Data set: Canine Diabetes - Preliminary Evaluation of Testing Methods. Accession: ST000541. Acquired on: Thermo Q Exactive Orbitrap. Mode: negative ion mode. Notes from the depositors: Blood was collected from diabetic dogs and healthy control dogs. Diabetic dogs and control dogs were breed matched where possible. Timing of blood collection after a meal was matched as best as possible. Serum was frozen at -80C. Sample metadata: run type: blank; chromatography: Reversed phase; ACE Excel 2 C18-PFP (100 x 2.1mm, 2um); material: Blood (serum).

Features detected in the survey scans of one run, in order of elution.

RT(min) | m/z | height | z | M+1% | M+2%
17.02 | 96.0199 | 6.9e4 | - | - | -
17.02 | 214.0735 | 6.8e4 | - | - | -
17.02 | 173.0829 | 6.6e4 | - | - | -
17.02 | 191.0574 | 6.1e4 | - | - | -
17.02 | 192.0524 | 5.8e4 | - | - | -
17.02 | 226.0845 | 5.8e4 | - | - | -
17.02 | 177.0782 | 5.5e4 | - | - | -
17.02 | 185.0832 | 5.5e4 | - | - | -
17.02 | 198.0534 | 5.1e4 | - | - | -
17.02 | 189.0533 | 5.1e4 | - | - | -
17.02 | 225.0772 | 4.4e4 | - | - | -
17.02 | 138.0671 | 4.2e4 | - | - | -
17.02 | 189.0783 | 4.1e4 | - | - | -
17.02 | 214.0613 | 4.0e4 | - | - | -
17.02 | 202.0610 | 3.9e4 | - | - | -
17.02 | 240.1002 | 3.9e4 | - | - | -
17.02 | 241.0842 | 3.2e4 | - | - | -
17.02 | 211.0736 | 3.0e5 | - | - | -
17.02 | 173.0715 | 2.4e5 | - | - | -
17.02 | 195.0424 | 1.9e5 | - | - | -
17.02 | 164.0341 | 1.6e5 | - | - | -
17.02 | 163.0261 | 1.5e5 | - | - | -
17.02 | 187.0503 | 1.3e5 | - | - | -
17.02 | 77.0139 | 1.2e5 | - | - | -
17.02 | 123.0075 | 1.0e5 | - | - | -
17.02 | 224.0692 | 9.0e4 | - | - | -
17.02 | 222.0536 | 8.9e4 | - | - | -
17.02 | 216.0527 | 6.1e4 | - | - | -
17.02 | 190.0371 | 5.6e4 | - | - | -
17.02 | 201.0654 | 5.4e4 | - | - | -
17.02 | 112.0277 | 4.5e4 | - | - | -
17.02 | 190.0159 | 3.9e4 | - | - | -
17.03 | 97.0404 | 2.7e5 | - | - | -
17.03 | 82.0405 | 2.0e5 | - | - | -
17.03 | 184.0511 | 1.7e5 | - | - | -
17.03 | 84.0217 | 1.4e5 | - | - | -
17.03 | 223.0737 | 1.4e5 | - | - | -
17.03 | 210.0662 | 1.3e5 | - | - | -
17.03 | 151.0625 | 1.2e5 | - | - | -
17.03 | 199.0375 | 7.3e4 | - | - | -
17.03 | 250.0848 | 5.2e4 | - | - | -
17.03 | 212.0456 | 3.3e4 | - | - | -
17.03 | 139.0388 | 3.2e4 | - | - | -
17.03 | 93.0199 | 2.4e5 | - | - | -
17.03 | 173.0350 | 1.2e5 | - | - | -
17.03 | 189.0418 | 1.0e5 | - | - | -
17.03 | 189.0660 | 6.8e4 | - | - | -
17.03 | 187.0380 | 5.2e4 | - | - | -
17.03 | 211.0377 | 4.4e4 | - | - | -
17.03 | 237.0769 | 3.5e4 | - | - | -
17.03 | 146.0551 | 2.6e5 | - | - | -
17.03 | 146.0599 | 2.0e5 | - | - | -
17.03 | 185.0715 | 1.9e5 | - | - | -
17.03 | 88.0062 | 1.9e5 | - | - | -
17.03 | 198.0666 | 1.4e5 | - | - | -
17.03 | 213.0893 | 1.2e5 | - | - | -
17.03 | 202.0734 | 1.2e5 | - | - | -
17.03 | 225.0895 | 1.0e5 | - | - | -
17.03 | 204.0525 | 7.4e4 | - | - | -
17.03 | 163.0389 | 6.8e4 | - | - | -
17.03 | 199.0498 | 6.0e4 | - | - | -
17.03 | 148.0707 | 5.5e4 | - | - | -
17.03 | 212.0809 | 5.0e4 | - | - | -
17.03 | 224.0810 | 4.5e4 | - | - | -
17.03 | 217.0843 | 3.6e4 | - | - | -
17.03 | 252.1004 | 3.2e4 | - | - | -
17.03 | 175.0381 | 3.2e4 | - | - | -
17.04 | 209.0580 | 2.4e5 | - | - | -
17.04 | 98.0119 | 1.3e5 | - | - | -
17.04 | 151.0389 | 5.7e4 | - | - | -
17.04 | 237.0895 | 4.8e4 | - | - | -
17.04 | 200.0940 | 4.1e4 | - | - | -
17.04 | 126.0099 | 3.0e5 | - | - | -
17.04 | 94.0043 | 3.0e5 | - | - | -
17.04 | 138.0098 | 2.9e5 | - | - | -
17.04 | 170.0360 | 2.8e5 | - | - | -
17.04 | 140.0133 | 2.6e5 | - | - | -
17.04 | 153.0207 | 2.4e5 | - | - | -
17.04 | 171.0431 | 2.4e5 | - | - | -
17.04 | 156.0208 | 2.3e5 | - | - | -
17.04 | 93.0328 | 2.2e5 | - | - | -
17.04 | 206.0471 | 2.1e5 | - | - | -
17.04 | 192.0317 | 1.9e5 | - | - | -
17.04 | 183.0313 | 1.9e5 | - | - | -
17.04 | 193.0518 | 1.9e5 | - | - | -
17.04 | 207.0424 | 1.8e5 | - | - | -
17.04 | 169.0279 | 1.8e5 | - | - | -
17.04 | 164.0255 | 1.8e5 | - | - | -
17.04 | 152.0129 | 1.8e5 | - | - | -
17.04 | 159.0433 | 1.8e5 | - | - | -
17.04 | 193.0394 | 1.7e5 | - | - | -
17.04 | 169.0157 | 1.6e5 | - | - | -
17.04 | 180.0444 | 1.6e5 | - | - | -
17.04 | 167.0245 | 1.6e5 | - | - | -
17.04 | 168.0206 | 1.6e5 | - | - | -
17.04 | 221.0582 | 1.6e5 | - | - | -
17.04 | 197.0470 | 1.5e5 | - | - | -
17.04 | 148.0152 | 1.5e5 | - | - | -
17.04 | 179.0240 | 1.5e5 | - | - | -
17.04 | 195.0553 | 1.5e5 | - | - | -
